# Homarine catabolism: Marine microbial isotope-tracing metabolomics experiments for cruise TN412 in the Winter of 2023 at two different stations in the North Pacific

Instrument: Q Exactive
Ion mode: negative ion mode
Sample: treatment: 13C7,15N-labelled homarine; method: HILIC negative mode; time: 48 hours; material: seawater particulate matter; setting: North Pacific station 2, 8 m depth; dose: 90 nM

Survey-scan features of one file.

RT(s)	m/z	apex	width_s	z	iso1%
853	145.013	4.5e4	10	-	-
854	256.947	4.1e4	25	-	-
854	298.896	4.0e4	11	-	-
854	131.043	4.7e4	8	-	-
854	148.112	4.7e4	11	-	-
855	248.922	4.3e4	21	-	-
856	61.017	2.7e5	7	-	-
857	171.138	4.9e4	30	-	-
857	286.889	4.2e4	21	-	-
858	241.012	7.0e4	8	-	-
858	289.897	6.3e4	21	-	-
858	147.056	4.0e4	22	-	-
859	61.017	1.4e5	10	-	-
859	134.981	5.8e4	62	-	-
860	229.084	4.8e4	20	-	-
862	188.954	8.4e4	51	-	-
862	166.957	4.1e4	8	-	-
863	176.057	5.0e4	7	-	-
864	117.020	7.1e4	13	-	-
865	61.002	1.7e5	6	-	-
867	61.027	5.9e4	18	-	-
868	132.983	1.6e5	91	-	-
868	238.949	1.1e5	86	-	-
868	236.915	5.1e4	44	-	-
868	244.903	6.2e4	34	-	-
871	257.921	4.1e4	16	-	-
872	211.912	6.2e4	14	-	-
872	247.912	5.3e4	23	-	-
872	112.050	4.0e4	7	-	-
873	61.017	3.5e5	7	-	-
873	90.009	3.1e5	19	-	-
873	61.001	2.9e5	7	-	-
873	116.024	2.0e5	14	-	-
873	205.073	7.3e4	18	-	-
873	93.028	4.8e4	4	-	-
873	206.937	4.3e4	31	-	-
873	165.041	4.0e4	33	-	-
874	346.877	6.6e4	29	-	-
874	107.037	6.1e4	18	-	-
874	61.005	5.4e4	13	-	-
874	246.100	4.4e4	14	-	-
876	224.094	4.5e4	12	-	-
876	412.849	4.4e4	9	-	-
877	289.897	7.2e4	20	-	-
877	265.910	6.0e4	20	-	-
877	259.023	5.6e4	6	-	-
877	174.974	3.9e4	14	-	-
878	135.944	1.5e5	75	-	-
878	222.915	1.4e5	125	-	-
878	135.019	7.2e4	11	-	-
878	328.879	4.4e4	9	-	-
879	141.001	1.0e5	42	-	-
879	182.955	5.1e4	23	-	-
879	264.928	4.0e4	11	-	-
880	176.082	8.5e4	13	-	-
880	187.098	4.8e4	8	-	-
880	101.035	4.5e4	24	-	-
880	136.014	4.0e4	6	-	-
881	149.054	7.2e4	16	-	-
881	237.089	6.5e4	14	-	-
881	137.054	4.6e4	20	-	-
881	149.082	4.0e4	12	-	-
881	88.003	4.0e4	8	-	-
882	191.057	9.7e4	10	-	-
882	95.979	8.3e4	19	-	-
882	158.035	6.7e4	16	-	-
882	255.100	5.5e4	17	-	-
882	112.984	5.1e4	21	-	-
882	164.057	4.2e4	10	-	-
883	189.078	3.4e5	16	-	-
883	172.062	3.0e5	10	-	-
883	187.062	2.7e5	9	-	-
883	98.024	2.6e5	9	-	-
883	89.013	2.6e5	11	-	-
883	96.056	2.3e5	12	-	-
883	119.024	2.2e5	16	-	-
883	152.046	1.7e5	12	-	-
883	201.078	1.6e5	11	-	-
883	216.089	1.6e5	16	-	-
883	119.060	1.5e5	15	-	-
883	161.082	1.5e5	11	-	-
883	117.020	1.3e5	11	-	-
883	127.050	1.2e5	11	-	-
883	178.062	1.2e5	9	-	-
883	98.035	1.1e5	15	-	-
883	122.071	1.0e5	13	-	-
883	137.046	1.0e5	10	-	-
883	151.062	1.0e5	11	-	-
883	129.091	9.9e4	26	-	-
883	196.062	9.5e4	16	-	-
883	159.030	9.1e4	7	-	-
883	200.057	8.6e4	18	-	-
883	155.035	8.1e4	7	-	-
883	167.057	8.0e4	15	-	-
883	61.036	7.8e4	43	-	-
883	97.003	7.3e4	11	-	-
883	241.084	7.0e4	10	-	-
883	94.040	7.0e4	18	-	-
883	199.062	6.5e4	21	-	-
883	215.094	6.2e4	16	-	-
